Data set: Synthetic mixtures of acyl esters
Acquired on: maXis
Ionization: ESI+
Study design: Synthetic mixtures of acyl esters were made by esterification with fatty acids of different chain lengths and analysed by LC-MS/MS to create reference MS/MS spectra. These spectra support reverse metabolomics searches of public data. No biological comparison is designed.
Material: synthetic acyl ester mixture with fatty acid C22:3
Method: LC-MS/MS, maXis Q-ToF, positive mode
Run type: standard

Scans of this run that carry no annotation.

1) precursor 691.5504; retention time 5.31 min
<mz>245.1530 247.1685 319.2419 337.2538 355.2634 356.2665 357.2690 373.2766 405.2581 689.4598</mz>
<i>56 29 32 37 999 269 60 66 33 112</i>

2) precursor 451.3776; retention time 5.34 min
<mz>153.1274 155.0651 159.1178 209.0817 373.2449 449.3230</mz>
<i>136 143 92 99 99 999</i>

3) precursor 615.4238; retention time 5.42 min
<mz>317.2092 329.2487 385.2379 403.2463 404.2491 405.2554 529.3867 530.3931 613.4059 615.4236</mz>
<i>70 24 38 618 153 28 54 24 45 999</i>

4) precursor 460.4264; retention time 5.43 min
<mz>147.1189 175.1518 237.1485 273.2207 291.1926 387.2852 388.2907 423.2679 457.3472 460.4273</mz>
<i>33 34 36 31 60 197 80 30 105 999</i>

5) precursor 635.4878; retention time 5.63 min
<mz>163.1468 245.1763 299.2373 317.2470 327.2319 331.2630 345.2408 346.2474 347.2577 633.4537</mz>
<i>214 204 264 248 491 520 999 198 246 279</i>

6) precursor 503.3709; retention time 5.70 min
<mz>145.0998 147.1129 149.1331 225.1459 289.2170 291.1934 292.1990 295.2291 501.3747 503.3707</mz>
<i>38 38 36 53 109 822 106 36 161 999</i>

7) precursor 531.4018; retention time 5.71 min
<mz>147.1192 149.1314 239.1631 251.1609 252.1656 291.2337 315.2321 417.2529 529.3870 531.3987</mz>
<i>60 65 246 444 55 108 118 68 142 999</i>

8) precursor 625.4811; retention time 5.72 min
<mz>371.2604 455.9895 475.9939 477.9910 540.0045 541.0128 558.0159 587.4330 622.0292 623.0313</mz>
<i>41 29 42 81 162 36 47 35 999 341</i>

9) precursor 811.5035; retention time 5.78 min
<mz>159.1156 327.2263 331.2606 338.3401 355.2627 356.2661 373.2747 405.2610 411.3463 427.3187</mz>
<i>79 84 173 120 999 201 80 80 80 157</i>

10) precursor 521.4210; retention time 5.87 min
<mz>177.1638 249.1869 309.2050 323.2188 323.2574 324.2581 331.2659 351.2476 519.3814 521.4168</mz>
<i>60 47 84 163 309 74 58 48 51 999</i>

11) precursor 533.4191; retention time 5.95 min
<mz>147.1157 149.1320 159.1158 259.2058 275.2372 276.2397 313.2508 331.2645 332.2681 531.3908</mz>
<i>53 65 37 36 999 222 36 173 34 60</i>

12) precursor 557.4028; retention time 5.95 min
<mz>263.2356 277.1766 291.2316 292.2339 331.2254 331.2607 371.2559 372.2585 555.4020 557.4091</mz>
<i>33 68 140 36 35 35 849 223 999 161</i>
